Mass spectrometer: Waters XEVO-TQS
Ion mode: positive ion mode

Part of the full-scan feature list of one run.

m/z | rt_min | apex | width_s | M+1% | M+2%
166.617 | 7.03 | 4.2e7 | 17 | - | -
166.809 | 7.04 | 5.1e7 | 16 | - | -
167.001 | 7.04 | 4.9e7 | 19 | - | -
359.465 | 7.14 | 5.6e7 | 143 | - | -
326.310 | 7.33 | 3.5e7 | 14 | - | -
239.967 | 7.35 | 3.4e7 | 18 | - | -
240.223 | 7.41 | 3.5e7 | 25 | - | -
757.193 | 7.46 | 3.5e7 | 16 | - | -
459.633 | 7.56 | 3.3e7 | 10 | - | -
686.467 | 7.67 | 3.4e7 | 66 | - | -
239.903 | 7.69 | 3.4e7 | 10 | - | -
240.095 | 7.69 | 3.4e7 | 26 | - | -
834.127 | 7.77 | 3.5e7 | 8 | - | -
760.393 | 7.79 | 3.1e7 | 8 | - | -
694.340 | 7.81 | 3.3e7 | 18 | - | -
612.285 | 7.81 | 3.2e7 | 10 | - | -
240.223 | 7.88 | 3.3e7 | 21 | - | -
459.633 | 7.88 | 3.2e7 | 10 | - | -
535.671 | 7.90 | 3.1e7 | 16 | - | -
686.531 | 8.03 | 3.3e7 | 11 | - | -
709.061 | 8.05 | 3.3e7 | 16 | - | -
612.285 | 8.11 | 3.2e7 | 15 | - | -
714.565 | 8.17 | 3.2e7 | 9 | - | -
714.757 | 8.17 | 3.0e7 | 9 | - | -
239.839 | 8.19 | 3.0e7 | 10 | - | -
760.393 | 8.21 | 3.3e7 | 13 | - | -
714.693 | 8.24 | 3.4e7 | 26 | - | -
733.959 | 8.30 | 3.8e7 | 67 | - | -
686.531 | 8.30 | 3.1e7 | 16 | - | -
535.671 | 8.30 | 3.1e7 | 8 | - | -
757.193 | 8.32 | 3.7e7 | 134 | - | -
694.340 | 8.32 | 3.5e7 | 26 | - | -
709.061 | 8.34 | 3.5e7 | 10 | - | -
535.799 | 8.34 | 3.1e7 | 13 | - | -
686.595 | 8.36 | 3.2e7 | 25 | - | -
326.310 | 8.38 | 3.2e7 | 9 | - | -
535.927 | 8.40 | 3.1e7 | 6 | - | -
714.501 | 8.43 | 3.0e7 | 9 | - | -
612.285 | 8.45 | 3.2e7 | 15 | - | -
535.991 | 8.45 | 3.2e7 | 13 | - | -
834.127 | 8.47 | 3.3e7 | 35 | - | -
714.629 | 8.59 | 3.2e7 | 15 | - | -
714.821 | 8.61 | 3.4e7 | 24 | - | -
240.159 | 8.64 | 3.5e7 | 145 | - | -
240.031 | 8.66 | 3.4e7 | 112 | - | -
760.393 | 8.66 | 3.2e7 | 14 | - | -
239.839 | 8.66 | 3.2e7 | 5 | - | -
686.531 | 8.72 | 3.5e7 | 15 | - | -
239.903 | 8.80 | 3.2e7 | 34 | - | -
686.659 | 8.80 | 3.2e7 | 8 | - | -
714.885 | 8.80 | 3.0e7 | 26 | - | -
714.501 | 8.82 | 3.0e7 | 14 | - | -
459.633 | 8.83 | 3.3e7 | 14 | - | -
686.595 | 8.83 | 3.2e7 | 22 | - | -
240.095 | 8.85 | 3.5e7 | 74 | - | -
714.565 | 8.85 | 3.0e7 | 6 | - | -
535.927 | 8.89 | 3.4e7 | 22 | - | -
714.693 | 8.89 | 3.3e7 | 50 | - | -
535.735 | 8.91 | 3.1e7 | 24 | - | -
686.467 | 8.93 | 3.5e7 | 74 | - | -
612.285 | 8.93 | 3.4e7 | 30 | - | -
714.629 | 8.95 | 3.1e7 | 13 | - | -
239.839 | 8.97 | 3.0e7 | 13 | - | -
760.457 | 9.04 | 2.9e7 | 11 | - | -
834.127 | 9.06 | 3.3e7 | 73 | - | -
834.191 | 9.06 | 3.2e7 | 25 | - | -
535.607 | 9.06 | 2.9e7 | 10 | - | -
709.061 | 9.08 | 4.1e7 | 46 | - | -
694.340 | 9.12 | 3.4e7 | 38 | - | -
459.633 | 9.16 | 3.4e7 | 7 | - | -
714.757 | 9.16 | 3.3e7 | 17 | - | -
686.723 | 9.16 | 3.1e7 | 21 | - | -
513.589 | 9.20 | 4.1e7 | 67 | - | -
535.863 | 9.20 | 3.2e7 | 15 | - | -
609.213 | 9.25 | 4.2e7 | 135 | - | -
712.325 | 9.25 | 3.2e7 | 13 | - | -
760.521 | 9.25 | 3.0e7 | 7 | - | -
734.023 | 9.27 | 3.3e7 | 10 | - | -
535.735 | 9.27 | 2.9e7 | 11 | - | -
714.629 | 9.35 | 3.2e7 | 25 | - | -
714.693 | 9.37 | 3.3e7 | 29 | - | -
694.340 | 9.39 | 3.4e7 | 23 | - | -
459.633 | 9.41 | 3.2e7 | 15 | - | -
686.659 | 9.48 | 3.1e7 | 26 | - | -
327.206 | 9.48 | 3.1e7 | 15 | - | -
240.287 | 9.50 | 3.3e7 | 33 | - | -
535.927 | 9.52 | 3.0e7 | 9 | - | -
686.723 | 9.54 | 3.1e7 | 13 | - | -
760.521 | 9.56 | 3.2e7 | 15 | - | -
760.649 | 9.56 | 3.2e7 | 16 | - | -
535.799 | 9.56 | 3.0e7 | 9 | - | -
714.821 | 9.62 | 3.3e7 | 42 | - | -
734.023 | 9.62 | 3.3e7 | 31 | - | -
535.863 | 9.65 | 3.1e7 | 21 | - | -
834.191 | 9.69 | 2.9e7 | 8 | - | -
535.735 | 9.77 | 3.0e7 | 14 | - | -
612.285 | 9.82 | 3.2e7 | 15 | - | -
535.863 | 9.86 | 3.1e7 | 10 | - | -
686.787 | 9.92 | 3.1e7 | 10 | - | -
